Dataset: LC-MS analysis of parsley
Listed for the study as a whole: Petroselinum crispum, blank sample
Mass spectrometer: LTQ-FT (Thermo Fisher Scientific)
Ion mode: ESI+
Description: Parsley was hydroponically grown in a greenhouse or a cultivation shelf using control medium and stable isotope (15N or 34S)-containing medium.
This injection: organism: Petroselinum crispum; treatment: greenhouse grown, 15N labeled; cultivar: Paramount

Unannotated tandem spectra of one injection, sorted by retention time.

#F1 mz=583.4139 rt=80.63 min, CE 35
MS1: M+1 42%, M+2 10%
Mass, Int.
209.0952, 36
221.1647, 125
357.3683, 28
375.3524, 26
377.2889, 47
399.3052, 47
425.4122, 109
477.3965, 56
491.4130, 999
565.4636, 210

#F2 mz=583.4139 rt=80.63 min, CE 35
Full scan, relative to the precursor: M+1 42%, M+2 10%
Mass, Int.
207.1214, 49
221.1842, 134
222.1634, 66
425.3003, 53
426.5119, 64
478.4057, 93
491.3115, 490
492.4753, 999
565.3849, 132
566.3467, 199

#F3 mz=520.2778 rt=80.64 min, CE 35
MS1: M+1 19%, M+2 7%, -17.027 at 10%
Mass, Int.
184.0384, 999
264.9820, 56
272.1034, 204
296.3140, 60
321.1124, 462
394.9561, 768
412.6916, 194
501.3062, 85
502.4420, 915
503.1989, 103

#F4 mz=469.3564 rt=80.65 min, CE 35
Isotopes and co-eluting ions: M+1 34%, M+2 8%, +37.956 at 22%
Mass, Int.
216.0500, 183
235.0497, 410
337.1299, 197
385.4352, 955
409.0377, 246
422.9622, 470
427.8442, 278
433.3398, 268
451.2017, 999
452.4104, 345

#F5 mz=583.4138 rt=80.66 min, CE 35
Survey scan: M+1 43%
Mass, Int.
221.1691, 254
377.2986, 119
378.3178, 74
425.3198, 173
426.3127, 90
477.3086, 88
491.3010, 999
492.4527, 825
565.4156, 408
566.5122, 267

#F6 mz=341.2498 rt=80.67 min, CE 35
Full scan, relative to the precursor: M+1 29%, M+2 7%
Mass, Int.
108.9893, 27
121.1084, 29
135.1153, 38
149.0623, 36
243.2521, 22
245.1354, 21
247.3134, 44
305.2139, 45
323.2039, 999

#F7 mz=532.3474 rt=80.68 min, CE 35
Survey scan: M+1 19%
Mass, Int.
210.1776, 90
282.3197, 999
296.3481, 147
353.1946, 109
362.2354, 92
400.4501, 70
420.4838, 86
494.8385, 170
497.2941, 257
515.5154, 144

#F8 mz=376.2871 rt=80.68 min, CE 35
Mass, Int.
135.1730, 449
151.1525, 759
281.2168, 392
327.3913, 328
331.0200, 336
339.8798, 561
341.1938, 769
349.3252, 501
358.3586, 999
359.2578, 620

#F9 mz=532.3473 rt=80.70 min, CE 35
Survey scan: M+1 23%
Mass, Int.
270.7516, 100
282.3063, 999
301.3447, 106
353.1844, 409
476.4640, 168
486.5329, 105
487.5190, 104
497.1910, 311
514.5486, 276
515.2286, 147

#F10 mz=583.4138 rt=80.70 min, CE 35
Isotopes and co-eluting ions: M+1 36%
Mass, Int.
221.1472, 65
222.1962, 70
426.3598, 79
427.3403, 69
491.3357, 95
492.3446, 522
493.4598, 999
549.4100, 71
566.3718, 103
567.4291, 273

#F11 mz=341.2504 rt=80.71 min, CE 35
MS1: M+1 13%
Mass, Int.
109.0069, 22
121.0575, 33
134.9667, 40
147.0461, 21
149.0401, 46
231.1036, 22
243.1527, 21
247.2446, 54
305.2743, 27
323.2443, 999

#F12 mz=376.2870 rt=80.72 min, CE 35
Mass, Int.
151.0219, 842
169.1620, 236
198.0287, 117
270.3244, 128
289.2299, 318
294.8220, 390
340.2562, 192
340.9912, 115
358.2249, 999
359.0089, 351

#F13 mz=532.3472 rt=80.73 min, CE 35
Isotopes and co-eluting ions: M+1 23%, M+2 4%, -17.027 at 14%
Mass, Int.
282.2942, 999
296.2255, 237
296.9326, 131
327.0258, 126
327.9643, 203
352.8434, 166
487.0826, 204
497.3201, 951
514.1555, 691
515.2485, 287

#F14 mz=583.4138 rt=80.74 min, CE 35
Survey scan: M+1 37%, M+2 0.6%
Mass, Int.
221.1746, 122
222.1393, 79
378.2939, 70
379.2646, 63
426.4006, 89
491.5600, 115
492.4387, 609
493.3699, 999
566.4828, 158
567.4728, 289

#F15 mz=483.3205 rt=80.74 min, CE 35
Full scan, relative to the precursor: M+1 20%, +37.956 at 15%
Mass, Int.
185.1595, 320
465.3971, 999

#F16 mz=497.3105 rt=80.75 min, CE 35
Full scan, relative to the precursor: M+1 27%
Mass, Int.
261.3195, 192
303.2962, 96
315.2492, 93
335.3419, 999
351.2979, 180
369.3643, 165
405.3431, 103
443.3759, 280
461.3712, 178
479.3860, 422

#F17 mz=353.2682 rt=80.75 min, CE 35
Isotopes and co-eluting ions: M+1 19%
Mass, Int.
151.1042, 80
163.1354, 54
173.1389, 74
177.0921, 53
243.2346, 257
257.1982, 65
261.1929, 999
279.3341, 109
317.3259, 65
335.2513, 479

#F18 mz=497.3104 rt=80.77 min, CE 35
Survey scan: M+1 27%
Mass, Int.
243.2738, 116
261.2944, 201
303.3677, 97
335.3283, 999
351.3236, 201
369.3327, 209
405.3282, 102
443.2767, 398
461.3618, 307
479.2597, 535

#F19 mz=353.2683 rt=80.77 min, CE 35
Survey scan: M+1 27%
Mass, Int.
151.0236, 69
173.1284, 58
177.1140, 63
187.1187, 40
203.1667, 47
243.2551, 320
261.1534, 999
279.2379, 100
317.3499, 41
335.2609, 394

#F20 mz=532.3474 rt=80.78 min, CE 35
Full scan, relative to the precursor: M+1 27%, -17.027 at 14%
Mass, Int.
282.2825, 999
295.3088, 98
335.3759, 77
341.3557, 80
353.0406, 63
369.1207, 81
475.1789, 131
498.2027, 159
515.1861, 317
516.2027, 71

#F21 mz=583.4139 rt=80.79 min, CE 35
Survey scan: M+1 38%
Mass, Int.
221.2130, 172
222.1871, 138
426.3530, 96
427.4245, 134
491.4196, 198
492.4275, 886
493.3710, 999
510.4471, 72
566.4240, 365
567.4271, 279

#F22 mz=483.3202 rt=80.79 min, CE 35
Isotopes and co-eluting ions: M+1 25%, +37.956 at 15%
Mass, Int.
185.0291, 386
465.3188, 999

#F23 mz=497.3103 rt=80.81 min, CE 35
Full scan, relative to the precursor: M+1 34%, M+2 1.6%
Mass, Int.
243.2590, 112
261.2566, 224
303.3025, 98
315.2541, 88
335.2183, 999
351.2272, 179
369.3541, 199
443.2914, 338
461.2956, 184
479.3475, 407

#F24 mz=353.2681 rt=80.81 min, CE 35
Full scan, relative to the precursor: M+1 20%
Mass, Int.
149.1350, 45
150.9581, 64
163.1141, 56
173.2030, 41
203.0707, 40
243.2745, 277
261.2112, 999
279.1709, 99
317.2503, 61
335.2487, 429

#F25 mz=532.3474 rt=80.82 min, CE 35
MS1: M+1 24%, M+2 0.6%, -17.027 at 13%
Mass, Int.
283.3244, 505
295.8686, 225
319.3757, 266
353.1015, 387
354.2499, 999
403.4622, 141
475.1138, 194
498.0665, 811
515.3286, 816
524.4805, 189

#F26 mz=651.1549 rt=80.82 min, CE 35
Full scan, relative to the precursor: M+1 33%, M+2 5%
Mass, Int.
271.0851, 999
403.1346, 21
433.0644, 46
475.0135, 41
519.0654, 639
565.1210, 71

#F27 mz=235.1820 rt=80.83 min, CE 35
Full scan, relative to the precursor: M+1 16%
Mass, Int.
104.9573, 347
123.0614, 999
179.0878, 30

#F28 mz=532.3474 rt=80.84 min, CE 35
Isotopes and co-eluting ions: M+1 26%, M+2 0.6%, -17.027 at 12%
Mass, Int.
211.0022, 439
283.3432, 767
353.3157, 395
354.2249, 474
400.9987, 390
496.8610, 189
498.3183, 838
500.4573, 193
515.1802, 999
515.8555, 391

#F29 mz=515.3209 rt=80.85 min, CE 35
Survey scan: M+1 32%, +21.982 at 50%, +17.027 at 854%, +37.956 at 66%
Mass, Int.
231.2140, 113
251.1974, 135
261.2645, 140
279.1095, 82
297.3124, 160
335.2031, 136
353.2772, 169
397.1681, 99
455.2536, 148
497.2509, 999

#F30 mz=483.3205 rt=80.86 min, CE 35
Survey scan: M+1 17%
Mass, Int.
185.0772, 405
465.4253, 999

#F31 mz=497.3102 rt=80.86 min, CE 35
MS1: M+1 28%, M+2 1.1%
Mass, Int.
262.2870, 169
334.3552, 123
335.2262, 290
336.3470, 999
352.2157, 187
370.4365, 185
388.3448, 155
444.3103, 475
462.3712, 360
480.3795, 440

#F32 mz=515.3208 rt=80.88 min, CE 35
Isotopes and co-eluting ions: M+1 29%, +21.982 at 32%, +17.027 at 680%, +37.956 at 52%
Mass, Int.
333.0242, 87
366.9016, 173
369.2745, 79
381.3631, 95
383.4326, 93
385.1990, 80
427.3742, 111
441.2811, 260
479.4758, 129
497.3201, 999

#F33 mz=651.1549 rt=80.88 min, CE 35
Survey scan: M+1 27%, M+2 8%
Mass, Int.
271.0890, 999
403.1823, 22
433.0693, 54
475.1703, 42
519.1534, 585
565.0070, 60

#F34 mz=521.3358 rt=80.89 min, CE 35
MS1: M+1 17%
Mass, Int.
185.0562, 999
503.3106, 567

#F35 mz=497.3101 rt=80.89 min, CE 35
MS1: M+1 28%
Mass, Int.
262.2930, 212
318.2953, 109
328.3397, 134
336.2808, 999
352.2501, 195
370.2249, 280
426.3254, 118
444.3232, 510
462.3080, 365
480.2304, 612

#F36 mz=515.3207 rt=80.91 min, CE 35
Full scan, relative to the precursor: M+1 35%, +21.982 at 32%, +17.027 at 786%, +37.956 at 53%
Mass, Int.
353.1989, 384
381.1595, 160
383.4380, 154
401.2961, 134
405.4193, 200
419.3705, 118
441.3318, 208
443.2924, 187
479.1441, 175
497.3386, 999

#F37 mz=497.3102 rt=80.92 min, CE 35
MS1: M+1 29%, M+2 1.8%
Mass, Int.
262.1778, 381
318.2340, 127
335.4023, 557
336.2341, 999
342.3936, 105
352.3585, 210
370.3970, 286
444.3075, 646
462.3145, 408
480.3887, 736

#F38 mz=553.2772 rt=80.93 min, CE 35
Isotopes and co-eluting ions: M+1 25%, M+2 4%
Mass, Int.
227.1538, 153
251.2179, 182
317.1728, 197
423.4523, 151
472.2960, 270
493.3251, 277
506.9409, 225
517.2502, 263
535.2236, 999
535.9625, 155

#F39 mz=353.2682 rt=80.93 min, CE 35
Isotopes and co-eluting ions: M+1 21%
Mass, Int.
150.1879, 35
243.2068, 76
244.2491, 262
261.2062, 187
262.2331, 999
280.3231, 107
313.1680, 174
318.2718, 86
331.0017, 57
336.2039, 690

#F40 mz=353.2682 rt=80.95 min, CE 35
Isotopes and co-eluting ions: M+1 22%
Mass, Int.
178.1020, 37
188.1303, 38
243.2179, 56
244.1759, 335
261.2474, 180
262.2435, 999
280.2186, 97
313.2978, 151
331.0697, 74
336.2677, 728

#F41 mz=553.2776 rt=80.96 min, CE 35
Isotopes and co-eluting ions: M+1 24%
Mass, Int.
281.0522, 108
293.1075, 242
344.9390, 102
389.0723, 97
405.3922, 106
465.4413, 129
507.3408, 116
517.5458, 120
523.5353, 118
534.9980, 999

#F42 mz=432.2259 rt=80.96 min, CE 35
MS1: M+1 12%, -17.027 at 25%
Mass, Int.
253.2746, 188
311.3848, 173
313.3611, 127
315.3719, 97
370.4456, 132
379.3440, 133
395.3455, 125
413.6537, 270
414.3995, 428
415.2875, 999

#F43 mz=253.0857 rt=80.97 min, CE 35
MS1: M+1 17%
Mass, Int.
103.0155, 37
129.1118, 118
150.9758, 999
168.9242, 39
179.0361, 45
195.1560, 40
196.9698, 194
225.2002, 102
235.1561, 227
238.1173, 195

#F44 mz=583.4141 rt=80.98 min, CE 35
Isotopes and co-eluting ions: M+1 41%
Mass, Int.
221.1183, 140
375.2879, 31
377.2247, 55
385.4081, 41
399.3237, 39
425.3802, 98
477.5414, 52
491.3625, 999
547.4249, 32
565.3332, 185

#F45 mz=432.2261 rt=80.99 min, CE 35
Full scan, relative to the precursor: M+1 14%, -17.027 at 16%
Mass, Int.
292.2001, 56
303.9744, 63
311.2897, 208
312.3322, 159
341.1634, 58
362.1015, 70
369.2920, 83
386.0653, 116
413.2979, 367
414.9310, 999

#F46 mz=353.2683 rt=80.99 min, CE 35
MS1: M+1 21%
Mass, Int.
164.1978, 49
243.0140, 69
244.2311, 334
261.2324, 232
262.2799, 999
280.2310, 131
313.2677, 216
318.2567, 49
330.8137, 59
336.2548, 836

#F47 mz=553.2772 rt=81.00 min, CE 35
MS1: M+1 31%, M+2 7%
Mass, Int.
380.7237, 249
383.2108, 220
419.3652, 270
464.9826, 303
493.3796, 330
516.4236, 241
517.3942, 360
523.2828, 270
534.6894, 999
535.4714, 646

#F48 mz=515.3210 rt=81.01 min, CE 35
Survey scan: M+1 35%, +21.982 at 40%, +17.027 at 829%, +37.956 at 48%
Mass, Int.
203.2565, 113
376.1526, 124
381.3519, 103
410.2770, 115
421.7113, 101
470.1962, 108
474.4505, 124
480.9443, 114
498.3648, 999
499.2160, 189

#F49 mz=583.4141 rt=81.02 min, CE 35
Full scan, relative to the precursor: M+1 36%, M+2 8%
Mass, Int.
221.1803, 137
364.1850, 38
377.2888, 54
385.3481, 33
399.2468, 32
425.4062, 105
477.4466, 54
491.3643, 999
547.5234, 37
565.3394, 180

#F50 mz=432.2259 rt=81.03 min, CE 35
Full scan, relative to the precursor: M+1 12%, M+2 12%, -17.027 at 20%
Mass, Int.
297.0662, 123
312.2549, 477
313.1687, 119
328.1529, 112
349.2543, 118
397.2910, 124
413.4070, 562
414.4311, 352
415.4012, 999
423.4749, 189

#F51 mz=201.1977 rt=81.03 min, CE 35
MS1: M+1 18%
Mass, Int.
70.9184, 52
74.9890, 52
89.0772, 108
94.9153, 91
100.9657, 70
114.9871, 28
130.9971, 999
145.0400, 195
159.1594, 67
171.1326, 81

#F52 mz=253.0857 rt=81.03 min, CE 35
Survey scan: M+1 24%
Mass, Int.
102.9701, 34
128.9749, 86
141.0855, 38
150.9675, 999
197.0799, 73
207.1724, 29
210.9315, 70
225.1704, 169
235.0932, 173
238.0369, 159

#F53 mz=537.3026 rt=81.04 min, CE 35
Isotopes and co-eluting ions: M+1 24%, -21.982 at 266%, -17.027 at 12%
Mass, Int.
175.0303, 187
185.0197, 199
203.1234, 999
259.1483, 953
311.0950, 196
375.3088, 351
477.3074, 195
491.2647, 304
519.1541, 805
520.0236, 174

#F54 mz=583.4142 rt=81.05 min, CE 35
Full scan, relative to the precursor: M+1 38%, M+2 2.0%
Mass, Int.
209.1579, 49
221.1266, 159
364.3795, 38
375.2797, 41
385.3209, 39
425.4178, 78
477.3961, 53
491.4144, 999
547.4852, 39
565.4288, 207

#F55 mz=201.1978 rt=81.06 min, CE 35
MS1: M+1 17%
Mass, Int.
70.9988, 40
75.0113, 55
89.0948, 95
95.0506, 93
100.8963, 78
130.9649, 999
145.0816, 217
159.0401, 51
171.1943, 77
183.0287, 28

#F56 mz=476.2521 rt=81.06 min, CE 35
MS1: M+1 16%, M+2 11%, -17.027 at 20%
Mass, Int.
271.1322, 515
272.1205, 622
297.2161, 134
309.0894, 126
351.0645, 381
367.0654, 158
368.9766, 715
399.0435, 211
459.3367, 999
467.7726, 133

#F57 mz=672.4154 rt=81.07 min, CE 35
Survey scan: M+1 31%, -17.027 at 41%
Mass, Int.
331.0958, 298
359.2302, 229
471.4200, 280
475.2689, 152
504.4325, 157
531.2535, 204
623.0201, 181
629.2460, 255
637.3459, 226
654.5571, 999

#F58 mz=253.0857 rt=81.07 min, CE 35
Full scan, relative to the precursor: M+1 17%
Mass, Int.
102.9584, 26
129.0251, 105
150.9989, 999
179.0513, 27
182.0798, 25
197.0330, 133
206.9614, 61
225.0849, 190
235.0330, 153
238.0558, 244

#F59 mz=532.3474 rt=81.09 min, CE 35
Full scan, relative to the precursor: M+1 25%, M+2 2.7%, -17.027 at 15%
Mass, Int.
243.1995, 62
281.7554, 75
353.0264, 916
397.9743, 64
460.1421, 72
479.2586, 65
496.7149, 127
497.4033, 999
514.1744, 472
515.0225, 402

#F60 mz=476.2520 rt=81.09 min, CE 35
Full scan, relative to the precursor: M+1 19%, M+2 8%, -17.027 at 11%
Mass, Int.
140.9815, 87
238.2312, 88
271.0961, 240
272.1371, 434
277.0893, 200
349.9675, 83
350.9669, 442
368.9887, 568
458.1311, 394
458.9016, 999

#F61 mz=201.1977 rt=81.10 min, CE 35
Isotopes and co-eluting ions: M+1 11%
Mass, Int.
70.9221, 51
74.9153, 56
88.9425, 108
94.9223, 85
101.0114, 76
115.0045, 28
131.1008, 999
145.1835, 197
159.1229, 39
171.0909, 81

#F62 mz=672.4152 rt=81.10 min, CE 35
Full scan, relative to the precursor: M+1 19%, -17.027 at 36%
Mass, Int.
294.1580, 182
313.2770, 784
317.1669, 170
330.9814, 829
492.1848, 214
494.5613, 288
567.4575, 156
587.1153, 186
653.9650, 820
654.8814, 999

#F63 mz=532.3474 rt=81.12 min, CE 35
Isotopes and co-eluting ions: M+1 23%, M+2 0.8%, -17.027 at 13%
Mass, Int.
243.1057, 67
261.1987, 73
296.1756, 74
353.1507, 584
447.4669, 74
470.8343, 156
497.2737, 999
514.3885, 512
515.2863, 287
522.7483, 146

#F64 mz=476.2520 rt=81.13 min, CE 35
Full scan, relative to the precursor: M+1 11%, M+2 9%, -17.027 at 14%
Mass, Int.
271.0202, 431
272.1149, 555
277.2246, 116
350.9788, 598
369.0254, 556
402.2326, 87
440.4798, 71
441.4020, 84
458.5576, 999
459.2363, 539

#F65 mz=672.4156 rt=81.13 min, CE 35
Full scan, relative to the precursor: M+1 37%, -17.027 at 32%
Mass, Int.
311.2098, 243
313.3885, 620
330.9492, 999
483.3458, 185
492.2374, 206
574.2842, 183
624.0490, 464
626.5457, 175
654.3619, 888
655.2552, 179

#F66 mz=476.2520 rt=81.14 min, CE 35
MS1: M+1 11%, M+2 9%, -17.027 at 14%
Mass, Int.
255.0427, 94
271.1529, 150
273.0417, 93
368.8090, 211
369.8459, 218
417.1178, 83
440.9356, 111
458.9348, 491
459.7780, 999
460.4483, 106

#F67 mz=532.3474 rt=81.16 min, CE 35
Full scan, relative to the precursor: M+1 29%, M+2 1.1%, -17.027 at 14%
Mass, Int.
261.2889, 70
335.3900, 999
353.1227, 348
365.9209, 58
402.1514, 58
420.1594, 71
461.2335, 53
497.1956, 554
514.0778, 240
515.2333, 224

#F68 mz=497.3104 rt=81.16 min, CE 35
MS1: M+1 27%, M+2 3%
Mass, Int.
261.2523, 271
333.3108, 92
335.3521, 999
351.4204, 196
369.3810, 192
405.3203, 112
425.3772, 96
443.3406, 310
461.3291, 260
479.2140, 410

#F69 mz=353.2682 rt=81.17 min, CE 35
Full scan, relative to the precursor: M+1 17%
Mass, Int.
163.1032, 46
173.1331, 47
177.1587, 37
187.0784, 40
243.2660, 280
261.2803, 999
263.2111, 37
279.1198, 94
317.2786, 53
335.3337, 419

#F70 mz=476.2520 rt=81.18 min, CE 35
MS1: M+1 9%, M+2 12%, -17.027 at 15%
Mass, Int.
254.2878, 147
271.1105, 313
273.0031, 235
351.3892, 365
369.3392, 566
417.1594, 150
441.5305, 245
458.5316, 457
459.2998, 999
460.0684, 648

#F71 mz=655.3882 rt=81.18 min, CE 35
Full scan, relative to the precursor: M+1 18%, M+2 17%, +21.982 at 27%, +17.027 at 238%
Mass, Int.
216.8069, 183
337.1022, 136
469.2855, 212
501.5012, 145
523.0249, 400
539.5157, 149
569.5029, 136
581.2017, 153
637.1083, 999
638.0185, 239

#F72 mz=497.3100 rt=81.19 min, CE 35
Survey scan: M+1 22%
Mass, Int.
243.1489, 147
261.2566, 225
315.3469, 103
317.3113, 124
335.2852, 999
351.4083, 168
369.2520, 228
443.3175, 463
461.3057, 326
479.2664, 486

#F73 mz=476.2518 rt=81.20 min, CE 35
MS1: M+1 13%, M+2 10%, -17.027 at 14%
Mass, Int.
272.9644, 226
277.0482, 121
350.9221, 457
352.0402, 486
370.1539, 174
389.3206, 199
441.4999, 182
458.6510, 177
459.2752, 757
459.8813, 999

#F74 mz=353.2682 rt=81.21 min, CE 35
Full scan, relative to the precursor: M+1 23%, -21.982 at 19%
Mass, Int.
149.0952, 39
151.1540, 36
159.1105, 40
163.1449, 37
173.0753, 56
243.2197, 290
261.1826, 999
279.2622, 127
317.3656, 45
335.2715, 377

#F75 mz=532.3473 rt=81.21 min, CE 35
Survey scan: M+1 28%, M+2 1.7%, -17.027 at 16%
Mass, Int.
294.8438, 236
298.1049, 247
319.1950, 284
451.3405, 314
473.3594, 532
487.1868, 205
489.5316, 299
497.6535, 519
498.5499, 652
515.1449, 999

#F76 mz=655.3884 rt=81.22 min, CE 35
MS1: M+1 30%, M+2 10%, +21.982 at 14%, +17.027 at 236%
Mass, Int.
272.3084, 200
325.3199, 213
403.4763, 227
409.2315, 211
427.4258, 287
481.3626, 199
535.5966, 211
581.1537, 299
583.3159, 308
637.4141, 999

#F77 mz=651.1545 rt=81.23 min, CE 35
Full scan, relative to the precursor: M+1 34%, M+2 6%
Mass, Int.
271.1258, 999
433.0768, 59
475.1014, 41
519.1310, 602
565.1701, 58
633.1368, 25

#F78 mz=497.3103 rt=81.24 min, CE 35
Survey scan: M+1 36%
Mass, Int.
158.9952, 126
243.2528, 105
261.1119, 165
327.2364, 101
335.3266, 999
351.3284, 123
369.2805, 209
443.4385, 354
461.3287, 232
479.1693, 435

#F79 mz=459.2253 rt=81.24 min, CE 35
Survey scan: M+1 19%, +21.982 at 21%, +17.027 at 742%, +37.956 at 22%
Mass, Int.
133.0504, 263
176.8768, 182
223.0150, 202
308.9882, 264
313.2487, 170
371.4029, 221
413.4724, 184
415.3771, 215
423.1884, 234
441.1995, 999

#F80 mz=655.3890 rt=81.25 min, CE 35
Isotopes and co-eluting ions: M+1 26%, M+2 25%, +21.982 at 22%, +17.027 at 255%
Mass, Int.
319.0414, 140
421.3874, 191
458.4250, 141
481.5416, 421
551.2236, 317
565.1437, 169
584.6581, 499
611.5272, 144
636.5396, 587
637.4630, 999

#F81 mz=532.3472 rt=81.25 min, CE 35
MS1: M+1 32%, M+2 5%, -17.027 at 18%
Mass, Int.
151.1050, 184
187.2037, 213
296.2370, 223
350.1298, 183
443.0573, 273
445.1593, 204
479.0714, 360
497.3713, 259
498.2442, 238
515.2765, 999

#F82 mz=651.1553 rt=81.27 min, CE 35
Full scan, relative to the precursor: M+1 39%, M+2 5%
Mass, Int.
271.0153, 999
403.0894, 24
433.1253, 51
475.1537, 27
519.0768, 634
565.0639, 65

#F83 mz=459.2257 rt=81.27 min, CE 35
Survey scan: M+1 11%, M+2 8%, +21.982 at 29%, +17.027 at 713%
Mass, Int.
133.1231, 168
177.0831, 279
313.1442, 154
371.2474, 511
385.2801, 395
398.1268, 204
403.3571, 241
415.2971, 500
423.3268, 156
441.3710, 999

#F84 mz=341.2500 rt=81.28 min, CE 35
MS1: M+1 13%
Mass, Int.
121.0602, 38
135.0502, 40
149.1186, 40
160.9577, 23
189.0719, 21
243.1166, 24
247.3090, 37
299.2773, 22
305.2059, 25
323.2249, 999

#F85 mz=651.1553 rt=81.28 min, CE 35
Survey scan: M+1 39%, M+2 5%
Mass, Int.
271.0922, 991
272.1422, 960
404.1237, 48
434.0669, 58
476.1080, 33
519.1047, 372
520.2157, 999
566.1909, 120
608.1559, 39
633.5458, 49

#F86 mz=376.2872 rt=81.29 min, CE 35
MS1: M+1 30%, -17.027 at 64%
Mass, Int.
207.1282, 94
242.0438, 88
244.0264, 99
299.0332, 238
345.1927, 135
347.9439, 97
349.3556, 245
357.9239, 999
358.7901, 137
362.1812, 190

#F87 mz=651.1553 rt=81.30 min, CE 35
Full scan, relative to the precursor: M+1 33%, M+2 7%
Mass, Int.
270.9854, 999
433.0068, 49
475.1331, 36
519.1436, 598
565.0445, 49

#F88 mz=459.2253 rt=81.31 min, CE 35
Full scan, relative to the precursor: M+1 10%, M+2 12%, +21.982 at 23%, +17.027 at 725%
Mass, Int.
176.9803, 676
309.3644, 999
369.1888, 267
371.3503, 848
385.3036, 229
396.1989, 279
397.3372, 261
415.1013, 319
441.2191, 983
450.3518, 255

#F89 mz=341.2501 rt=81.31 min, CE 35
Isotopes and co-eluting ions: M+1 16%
Mass, Int.
120.9957, 34
135.0322, 37
147.0268, 26
149.0334, 32
231.1851, 27
247.2736, 61
299.1672, 21
305.2967, 29
323.2509, 999

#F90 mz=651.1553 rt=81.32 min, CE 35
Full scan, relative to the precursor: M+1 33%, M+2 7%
Mass, Int.
271.1324, 914
272.1345, 759
404.0519, 28
519.1253, 277
520.2234, 999
566.1544, 94
608.0547, 27
633.4910, 58
634.4775, 24

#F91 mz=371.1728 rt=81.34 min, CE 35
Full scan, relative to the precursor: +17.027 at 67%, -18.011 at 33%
Mass, Int.
133.0822, 269
177.1162, 201
215.1850, 131
265.1963, 213
283.1351, 308
327.2330, 145
335.1636, 160
352.3962, 446
353.3188, 999
355.1224, 137

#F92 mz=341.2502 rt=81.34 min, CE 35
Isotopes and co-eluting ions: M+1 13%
Mass, Int.
135.0885, 43
149.0039, 34
161.0391, 23
247.1999, 37
299.2609, 23
305.2507, 25
323.3252, 999

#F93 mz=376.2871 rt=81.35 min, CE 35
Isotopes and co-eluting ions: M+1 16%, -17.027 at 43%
Mass, Int.
289.0057, 350
312.6968, 244
316.2672, 286
317.2551, 272
331.1513, 310
341.2685, 466
348.0993, 345
358.0793, 952
359.2265, 999
360.2832, 496

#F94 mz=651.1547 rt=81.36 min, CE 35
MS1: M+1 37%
Mass, Int.
271.1797, 999
272.1277, 667
433.2309, 20
434.3129, 37
518.9711, 176
520.1567, 776
566.1619, 78
633.7349, 64

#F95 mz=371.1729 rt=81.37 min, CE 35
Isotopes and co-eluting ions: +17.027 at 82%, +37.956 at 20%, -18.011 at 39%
Mass, Int.
132.9373, 503
176.9987, 281
221.0387, 172
283.1475, 284
310.3783, 257
325.1489, 325
342.7053, 77
353.2384, 999
354.3637, 93
355.3058, 110

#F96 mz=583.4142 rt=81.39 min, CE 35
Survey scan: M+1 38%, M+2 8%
Mass, Int.
221.0313, 197
222.2009, 97
283.0621, 64
425.4052, 83
426.4136, 116
478.4109, 65
491.4133, 277
492.4578, 999
565.8132, 176
566.5965, 189

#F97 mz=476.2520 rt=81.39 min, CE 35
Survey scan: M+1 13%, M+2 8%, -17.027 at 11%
Mass, Int.
278.3127, 196
279.0764, 145
285.0934, 146
286.0634, 218
351.0455, 196
352.9891, 151
371.0075, 268
393.4552, 179
460.2047, 562
460.9732, 999

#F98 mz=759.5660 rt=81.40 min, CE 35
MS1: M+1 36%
Mass, Int.
286.3031, 541
409.4717, 695
597.3890, 749
607.6929, 639
612.3726, 541
615.3166, 514
655.1360, 748
699.7213, 796
741.4238, 999
742.4910, 579

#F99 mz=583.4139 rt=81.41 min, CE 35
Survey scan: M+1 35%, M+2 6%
Mass, Int.
221.1528, 116
235.1610, 29
377.3359, 42
385.3206, 67
399.3721, 40
425.4205, 93
477.4475, 43
491.3199, 999
527.3956, 35
565.3344, 221

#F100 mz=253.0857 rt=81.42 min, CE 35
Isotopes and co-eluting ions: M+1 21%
Mass, Int.
128.9807, 82
150.9411, 999
195.1084, 58
197.0724, 48
208.9464, 45
217.1615, 41
225.1775, 190
235.1833, 172
238.1025, 191
253.0856, 827

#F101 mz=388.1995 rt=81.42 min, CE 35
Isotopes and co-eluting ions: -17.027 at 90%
Mass, Int.
134.8675, 112
272.2133, 104
315.2538, 179
324.7175, 113
341.3165, 740
342.2280, 176
352.2763, 169
370.4419, 414
371.2423, 999
373.0810, 182

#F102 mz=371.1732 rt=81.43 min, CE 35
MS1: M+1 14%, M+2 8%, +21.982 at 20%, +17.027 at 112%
Mass, Int.
133.0348, 635
176.9626, 246
283.2870, 239
325.3453, 121
327.2332, 158
339.1557, 127
343.3504, 122
352.2712, 349
353.2598, 999
354.6862, 225

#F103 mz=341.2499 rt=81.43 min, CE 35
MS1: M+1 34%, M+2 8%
Mass, Int.
307.3088, 65
314.2997, 138
325.3420, 999

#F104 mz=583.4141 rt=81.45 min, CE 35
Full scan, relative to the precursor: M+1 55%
Mass, Int.
221.0835, 154
377.2986, 64
385.3945, 63
399.3582, 62
425.3772, 105
477.4103, 42
490.7431, 51
491.3649, 999
564.9214, 43
565.6581, 180

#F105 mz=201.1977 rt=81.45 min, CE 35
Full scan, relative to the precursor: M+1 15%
Mass, Int.
70.9773, 50
74.9514, 69
89.0717, 120
95.0172, 77
101.0010, 78
130.9965, 999
145.0142, 247
159.1304, 58
171.1065, 84
183.1011, 38

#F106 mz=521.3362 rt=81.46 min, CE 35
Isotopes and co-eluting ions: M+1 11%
Mass, Int.
184.9915, 484
296.3571, 30
503.2975, 999

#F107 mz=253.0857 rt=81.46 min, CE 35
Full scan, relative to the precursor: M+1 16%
Mass, Int.
103.0558, 42
129.0699, 67
151.0216, 999
195.0527, 55
197.1581, 89
207.1949, 61
211.1375, 46
224.8850, 97
235.1286, 195
238.0899, 157

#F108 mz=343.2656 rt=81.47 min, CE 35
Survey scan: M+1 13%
Mass, Int.
205.0224, 31
307.1570, 79
315.3453, 54
325.2531, 999

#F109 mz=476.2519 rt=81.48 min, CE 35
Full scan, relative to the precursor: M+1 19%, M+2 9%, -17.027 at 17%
Mass, Int.
271.0936, 188
272.0139, 348
276.9961, 161
286.1380, 43
333.0865, 35
350.4092, 84
351.0590, 458
369.0334, 463
458.1379, 280
459.0673, 999

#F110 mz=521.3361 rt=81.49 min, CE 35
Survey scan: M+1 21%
Mass, Int.
185.0550, 345
503.3749, 999

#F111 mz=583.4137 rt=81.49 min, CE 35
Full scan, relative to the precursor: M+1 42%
Mass, Int.
207.1677, 41
221.0916, 86
375.3652, 56
377.3843, 67
385.4498, 58
399.3167, 41
425.4628, 118
477.1891, 48
491.3061, 999
565.4905, 280

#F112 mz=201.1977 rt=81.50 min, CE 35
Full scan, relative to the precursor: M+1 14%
Mass, Int.
71.0133, 50
74.9221, 61
88.9180, 107
94.9217, 100
101.0429, 75
115.0643, 35
131.0688, 999
145.0312, 231
159.1619, 50
171.1208, 76

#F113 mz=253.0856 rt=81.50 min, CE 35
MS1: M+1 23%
Mass, Int.
103.0119, 45
128.8689, 83
150.9762, 999
163.1667, 46
197.2317, 71
207.1177, 82
217.2471, 53
225.1330, 201
235.1186, 253
238.0451, 156

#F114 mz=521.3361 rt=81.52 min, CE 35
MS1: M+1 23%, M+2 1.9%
Mass, Int.
185.0230, 309
503.2961, 999

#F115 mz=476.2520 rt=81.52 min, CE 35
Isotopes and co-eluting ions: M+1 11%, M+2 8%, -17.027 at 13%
Mass, Int.
194.9884, 52
270.9889, 111
272.0419, 347
277.1355, 239
350.8739, 604
369.0140, 838
432.2518, 49
440.3388, 66
458.1663, 587
459.0483, 999

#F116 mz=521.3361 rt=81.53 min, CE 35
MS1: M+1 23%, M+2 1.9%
Mass, Int.
185.0555, 321
186.0010, 73
503.4001, 223
504.3864, 999

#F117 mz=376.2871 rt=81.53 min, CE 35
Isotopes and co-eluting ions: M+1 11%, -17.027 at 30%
Mass, Int.
214.8360, 340
313.3727, 334
320.3144, 507
322.3458, 450
327.3332, 196
331.1266, 189
341.3271, 259
349.1219, 209
358.4204, 999
359.1853, 247

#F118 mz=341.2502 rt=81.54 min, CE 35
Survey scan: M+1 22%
Mass, Int.
205.1316, 48
307.3040, 57
325.2440, 999
